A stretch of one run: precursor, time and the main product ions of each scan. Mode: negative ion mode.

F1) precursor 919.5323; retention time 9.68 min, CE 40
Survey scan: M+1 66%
m/z: 78.0447, 78.9577, 152.9942, 224.8341, 255.2326, 267.2306, 267.8908, 457.7251, 483.2720, 484.2761
Height: 4, 9, 29, 4, 88, 7, 3, 4, 100, 7

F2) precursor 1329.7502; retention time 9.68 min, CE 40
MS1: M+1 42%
m/z: 110.9838, 185.0208, 267.2325, 268.2365, 286.9575, 435.2507, 893.4931, 894.5040
Height: 2, 4, 100, 3, 4, 30, 36, 3

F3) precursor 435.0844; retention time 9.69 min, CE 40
m/z: 78.9578, 110.9840, 185.0213, 267.2333
Height: 3, 2, 3, 100

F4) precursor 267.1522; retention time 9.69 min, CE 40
m/z: 66.8067
Height: 100

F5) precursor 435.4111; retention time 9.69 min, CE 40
m/z: 78.9577, 110.9841, 185.0211, 267.2327, 268.2365, 268.2617, 269.2389
Height: 3, 3, 3, 26, 100, 2, 2

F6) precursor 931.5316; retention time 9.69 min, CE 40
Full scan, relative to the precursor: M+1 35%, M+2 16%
m/z: 78.9577, 152.9946, 227.0332, 267.2326, 268.2368, 495.2726, 495.3569, 496.2790
Height: 14, 25, 2, 93, 4, 100, 4, 5

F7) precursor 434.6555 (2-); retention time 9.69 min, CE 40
m/z: 78.9578, 185.0214, 267.2330
Height: 2, 3, 100

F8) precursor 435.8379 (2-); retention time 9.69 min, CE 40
m/z: 110.9839, 185.0211, 267.2334, 268.2361
Height: 2, 3, 100, 13

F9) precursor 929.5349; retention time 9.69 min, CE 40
m/z: 77.0213, 78.9580, 152.9949, 224.8090, 224.8313, 267.2323, 268.2366, 281.8337, 446.0044, 492.2741, 493.2769, 544.3538, 693.7869
Height: 16, 30, 20, 18, 19, 100, 35, 12, 14, 42, 50, 15, 15

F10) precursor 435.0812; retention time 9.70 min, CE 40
m/z: 78.9578, 110.9840, 185.0211, 267.2331
Height: 4, 4, 3, 100

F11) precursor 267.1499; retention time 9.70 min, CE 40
m/z: 267.1421, 267.2332, 267.2871, 267.3036
Height: 1, 100, 1, 1

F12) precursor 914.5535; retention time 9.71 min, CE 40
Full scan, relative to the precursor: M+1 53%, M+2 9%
m/z: 78.9578, 140.0104, 152.9950, 196.0370, 214.0480, 267.2327, 268.2360, 281.2482, 282.2515, 435.2511, 478.2933, 479.2944
Height: 15, 6, 2, 11, 2, 62, 2, 100, 3, 31, 96, 5

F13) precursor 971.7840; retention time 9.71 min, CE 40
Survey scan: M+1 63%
m/z: 78.9578, 110.9842, 152.9946, 185.0213, 227.2008, 253.2174, 267.2327, 268.2361, 435.2509, 436.2570, 520.2673, 546.2821
Height: 21, 2, 26, 2, 7, 5, 100, 4, 52, 3, 5, 4

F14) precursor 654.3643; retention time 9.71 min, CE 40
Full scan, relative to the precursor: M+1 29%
m/z: 78.9577, 121.9999, 140.0104, 152.9947, 196.0370, 214.0474, 268.0575, 295.2638, 296.2665, 492.2279, 492.3086, 493.3120, 654.3621
Height: 19, 7, 3, 23, 8, 3, 5, 100, 5, 2, 27, 3, 37

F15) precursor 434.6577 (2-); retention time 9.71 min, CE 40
m/z: 185.0212, 267.2332
Height: 3, 100

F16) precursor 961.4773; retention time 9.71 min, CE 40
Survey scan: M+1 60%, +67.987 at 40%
m/z: 78.9577, 185.0215, 267.2327, 268.2362, 435.2510, 436.2544, 503.2381, 893.4908
Height: 4, 3, 100, 5, 38, 3, 9, 10

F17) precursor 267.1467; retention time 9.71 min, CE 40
m/z: 66.8066
Height: 100

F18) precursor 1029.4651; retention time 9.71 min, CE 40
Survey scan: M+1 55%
m/z: 78.9578, 110.9841, 167.0114, 185.0215, 267.2326, 268.2357, 435.2509, 435.3159, 503.2384, 893.4902
Height: 6, 3, 2, 3, 100, 5, 31, 2, 22, 7

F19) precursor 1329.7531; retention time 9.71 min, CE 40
m/z: 110.9841, 167.0107, 220.8498, 220.8706, 267.2325, 268.2367, 286.9582, 435.2513, 893.4926, 894.5002
Height: 3, 2, 3, 3, 100, 3, 3, 30, 35, 3

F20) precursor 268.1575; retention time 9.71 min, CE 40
m/z: 67.0575, 67.0620
Height: 100, 46

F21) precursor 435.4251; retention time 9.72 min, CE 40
m/z: 78.9578, 110.9840, 185.0213, 267.2333, 268.2358
Height: 2, 2, 3, 100, 2

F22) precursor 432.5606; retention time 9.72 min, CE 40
m/z: 56.8043, 61.4580, 93.0113, 103.8224, 218.6459, 218.6728, 265.2163
Height: 20, 19, 19, 17, 99, 100, 30

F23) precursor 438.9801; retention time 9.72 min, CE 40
m/z: 78.9577, 110.9839, 185.0212, 187.0250, 267.2327, 268.2361, 269.2391, 270.2419, 271.2454
Height: 6, 4, 2, 3, 26, 100, 58, 81, 6

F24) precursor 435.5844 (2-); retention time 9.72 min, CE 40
m/z: 185.0210, 267.2334, 268.2358
Height: 3, 100, 6

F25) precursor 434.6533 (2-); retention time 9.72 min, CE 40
m/z: 110.9839, 185.0209, 218.6852, 267.2329
Height: 2, 3, 2, 100

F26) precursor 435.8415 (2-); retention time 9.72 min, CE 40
m/z: 78.9577, 110.9839, 185.0211, 267.2333, 268.2361
Height: 3, 2, 3, 100, 11

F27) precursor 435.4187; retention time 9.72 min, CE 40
m/z: 78.9578, 110.9839, 185.0212, 267.2334, 268.2358
Height: 3, 2, 3, 100, 4

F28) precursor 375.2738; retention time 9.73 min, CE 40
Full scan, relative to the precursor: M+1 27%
m/z: 102.9556, 243.9061, 273.7606, 273.7968, 355.0055
Height: 100, 25, 34, 27, 28

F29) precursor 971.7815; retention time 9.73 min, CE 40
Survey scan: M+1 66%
m/z: 78.9577, 110.9840, 152.9946, 185.0212, 227.2011, 253.2159, 267.2326, 268.2348, 435.2508, 436.2532, 520.2681, 546.2784
Height: 21, 2, 25, 3, 5, 6, 100, 4, 49, 4, 3, 4

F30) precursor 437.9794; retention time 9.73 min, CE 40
m/z: 78.9578, 110.9839, 185.0208, 187.0251, 267.2327, 268.2362, 269.2392, 270.2420
Height: 5, 4, 2, 2, 53, 51, 100, 9

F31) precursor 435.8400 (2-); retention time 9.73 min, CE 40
m/z: 78.9577, 110.9839, 185.0211, 267.2333, 268.2360
Height: 2, 2, 3, 100, 11

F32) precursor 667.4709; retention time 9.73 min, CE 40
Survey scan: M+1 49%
m/z: 86.0193, 90.0594, 100.9324, 114.9126, 115.9193, 130.9431, 276.0727
Height: 4, 4, 23, 3, 100, 39, 4

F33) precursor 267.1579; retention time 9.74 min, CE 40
m/z: 218.2581
Height: 100

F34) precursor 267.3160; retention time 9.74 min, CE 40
m/z: 217.7507, 267.3185
Height: 100, 66

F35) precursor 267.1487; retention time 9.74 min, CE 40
m/z: 66.8066
Height: 100

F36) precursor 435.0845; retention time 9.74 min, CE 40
m/z: 78.9577, 110.9840, 185.0212, 267.2332
Height: 2, 2, 3, 100

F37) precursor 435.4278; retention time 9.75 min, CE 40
m/z: 78.9577, 110.9839, 185.0212, 267.2333, 268.2360
Height: 3, 2, 3, 100, 4

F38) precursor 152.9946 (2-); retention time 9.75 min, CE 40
m/z: 76.8139, 78.9578, 82.0287, 96.9681, 104.9942, 112.0394, 114.0715, 132.9889, 137.9953, 152.9947, 220.8616, 220.8821, 220.9029, 222.3853, 270.0737
Height: 3, 46, 4, 6, 7, 7, 4, 6, 5, 100, 7, 7, 5, 4, 4

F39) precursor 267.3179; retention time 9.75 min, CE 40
m/z: 221.7988
Height: 100

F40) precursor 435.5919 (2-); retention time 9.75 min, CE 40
m/z: 110.9839, 185.0210, 267.2333, 268.2360
Height: 2, 2, 100, 4

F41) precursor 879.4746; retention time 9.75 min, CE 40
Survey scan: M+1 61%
m/z: 78.9577, 96.9683, 110.9842, 126.9261, 150.9788, 152.9947, 156.9424, 167.0109, 224.8046, 246.1516, 248.2876, 253.2170, 267.2326, 268.2343, 421.2351, 435.2517, 537.2045, 879.4746
Height: 59, 3, 7, 3, 3, 76, 3, 3, 3, 3, 2, 34, 100, 4, 52, 39, 3, 18

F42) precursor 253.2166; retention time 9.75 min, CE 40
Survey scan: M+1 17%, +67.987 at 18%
m/z: 217.8941, 253.2172
Height: 2, 100

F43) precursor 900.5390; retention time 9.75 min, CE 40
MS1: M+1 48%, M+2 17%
m/z: 78.9578, 140.0100, 152.9946, 196.0367, 267.2326, 268.2356, 435.2515, 464.2777, 465.2827
Height: 10, 2, 4, 4, 100, 4, 17, 53, 2

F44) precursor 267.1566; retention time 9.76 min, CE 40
m/z: 267.1440, 267.2333, 267.2869, 267.3029
Height: 1, 100, 1, 1

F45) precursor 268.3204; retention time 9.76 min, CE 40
m/z: 67.0575
Height: 100

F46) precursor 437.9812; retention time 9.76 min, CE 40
m/z: 78.9577, 110.9840, 185.0212, 267.2327, 268.2361, 269.2391, 270.2422
Height: 6, 4, 3, 51, 52, 100, 11

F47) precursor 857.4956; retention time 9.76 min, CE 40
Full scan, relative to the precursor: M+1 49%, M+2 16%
m/z: 78.9578, 96.9682, 152.9948, 171.0058, 253.2169, 267.2326, 421.2357, 422.2392, 435.2510
Height: 60, 5, 100, 2, 11, 39, 76, 4, 21

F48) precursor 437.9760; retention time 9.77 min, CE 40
m/z: 78.9577, 110.9839, 267.2327, 268.2361, 269.2390, 270.2416
Height: 4, 4, 51, 51, 100, 9

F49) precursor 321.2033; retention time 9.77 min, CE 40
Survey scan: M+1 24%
m/z: 253.2170, 254.2205, 321.2045
Height: 100, 8, 47

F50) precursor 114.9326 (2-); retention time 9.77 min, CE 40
m/z: 97.9300, 99.9246, 114.9329
Height: 5, 100, 41

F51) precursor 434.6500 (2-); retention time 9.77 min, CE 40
m/z: 185.0208, 267.2330
Height: 2, 100

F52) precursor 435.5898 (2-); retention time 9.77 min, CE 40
m/z: 110.9839, 185.0210, 267.2333, 268.2362
Height: 2, 3, 100, 6

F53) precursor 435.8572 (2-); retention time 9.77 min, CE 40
m/z: 110.9839, 185.0211, 267.2333, 268.2361
Height: 2, 2, 100, 12

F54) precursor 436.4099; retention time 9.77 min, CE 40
m/z: 78.9578, 110.9839, 185.0209, 267.2328, 268.2365
Height: 3, 3, 3, 25, 100

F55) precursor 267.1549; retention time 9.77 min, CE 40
m/z: 66.8066
Height: 100

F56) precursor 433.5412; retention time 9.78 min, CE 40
m/z: 78.9578, 110.9839, 185.0210, 265.2174, 267.2328
Height: 5, 3, 3, 5, 100

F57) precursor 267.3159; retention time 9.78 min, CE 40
m/z: 66.8066
Height: 100

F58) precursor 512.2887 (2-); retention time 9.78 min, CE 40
m/z: 78.9576, 152.9946, 218.1323, 253.2173, 267.2326, 267.2650, 268.2359, 282.2532, 512.2866, 603.3381, 625.2584, 643.9247, 757.3452
Height: 15, 34, 27, 7, 100, 4, 8, 4, 23, 4, 3, 3, 13

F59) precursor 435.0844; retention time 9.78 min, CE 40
m/z: 185.0209, 267.2331
Height: 3, 100

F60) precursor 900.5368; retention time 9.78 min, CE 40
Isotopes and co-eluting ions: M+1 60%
m/z: 78.9577, 140.0103, 152.9946, 196.0374, 219.1679, 267.2326, 268.2368, 435.2508, 464.2775
Height: 9, 3, 3, 5, 9, 100, 3, 16, 49

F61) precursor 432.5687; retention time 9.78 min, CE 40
m/z: 57.9443, 147.0280, 203.7861, 218.1434, 289.1275
Height: 8, 9, 8, 100, 12

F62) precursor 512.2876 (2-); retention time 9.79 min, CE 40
m/z: 78.9578, 152.9949, 218.1028, 218.1393, 218.1803, 224.8116, 253.2181, 267.2327, 267.2653, 268.2358, 282.2498, 512.2902, 603.3431, 757.3482, 758.3594, 842.1688, 849.8076, 942.9073
Height: 13, 34, 3, 10, 4, 3, 4, 100, 4, 9, 3, 26, 5, 14, 3, 3, 3, 3

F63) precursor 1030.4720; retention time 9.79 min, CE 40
m/z: 78.9578, 112.9844, 152.9953, 154.1266, 167.0119, 267.2328, 267.2651, 268.2361, 335.7201, 435.2522, 436.2534, 503.2404, 504.2447, 592.3180, 694.7672, 838.8449, 894.5016
Height: 9, 5, 5, 3, 3, 100, 4, 66, 3, 26, 27, 16, 17, 3, 3, 3, 13

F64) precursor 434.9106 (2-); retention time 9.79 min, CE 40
m/z: 185.0210, 267.2332
Height: 3, 100

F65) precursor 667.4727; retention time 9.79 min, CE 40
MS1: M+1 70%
m/z: 88.9487, 99.9244, 100.9325, 115.9194, 130.9429, 174.0025, 218.7669, 237.7283, 510.2718
Height: 3, 2, 22, 100, 50, 3, 3, 3, 3

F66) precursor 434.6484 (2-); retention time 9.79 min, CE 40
m/z: 78.9577, 110.9840, 185.0210, 267.2331
Height: 2, 2, 2, 100

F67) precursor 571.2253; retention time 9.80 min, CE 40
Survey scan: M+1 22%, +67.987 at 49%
m/z: 78.9578, 110.9838, 112.9845, 167.0098, 185.0208, 217.8322, 267.2328, 268.2358, 435.2513, 503.2379
Height: 4, 3, 3, 3, 3, 3, 100, 3, 44, 22

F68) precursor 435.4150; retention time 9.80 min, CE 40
m/z: 78.9578, 110.9840, 185.0212, 267.2334, 268.2361
Height: 3, 3, 3, 100, 5

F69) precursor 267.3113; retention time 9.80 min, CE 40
m/z: 66.8066
Height: 100

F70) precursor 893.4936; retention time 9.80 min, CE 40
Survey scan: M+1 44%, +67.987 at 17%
m/z: 78.9577, 110.9839, 185.0213, 267.2330, 268.2361, 435.2512, 893.4929
Height: 5, 3, 3, 100, 3, 39, 7

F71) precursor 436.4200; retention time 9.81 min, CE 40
m/z: 78.9577, 110.9839, 185.0214, 267.2327, 268.2364, 269.2385
Height: 3, 3, 3, 26, 100, 3

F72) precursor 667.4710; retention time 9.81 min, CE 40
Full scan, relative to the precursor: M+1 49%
m/z: 99.9246, 100.9325, 115.9195, 118.0113, 130.9430, 224.7997, 247.2493, 455.2675
Height: 4, 23, 100, 3, 48, 3, 3, 3

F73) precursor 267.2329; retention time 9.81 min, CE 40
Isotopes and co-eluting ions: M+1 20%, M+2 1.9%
m/z: 66.8066, 267.2332
Height: 1, 100

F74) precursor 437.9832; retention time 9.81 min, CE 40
m/z: 78.9578, 110.9840, 185.0209, 187.0260, 267.2329, 268.2363, 269.2393, 270.2422
Height: 6, 4, 3, 3, 52, 54, 100, 9

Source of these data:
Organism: Edwardsiella tarda
Mass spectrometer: Agilent 6470A
Preparation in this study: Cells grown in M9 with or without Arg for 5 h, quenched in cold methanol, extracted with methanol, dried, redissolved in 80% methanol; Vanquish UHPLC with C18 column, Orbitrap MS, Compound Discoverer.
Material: Bacterial cells
Time: 5 h
Treatment: control (no arginine)
Strain: ATCC 15947
Medium: M9 minimal medium
Dataset: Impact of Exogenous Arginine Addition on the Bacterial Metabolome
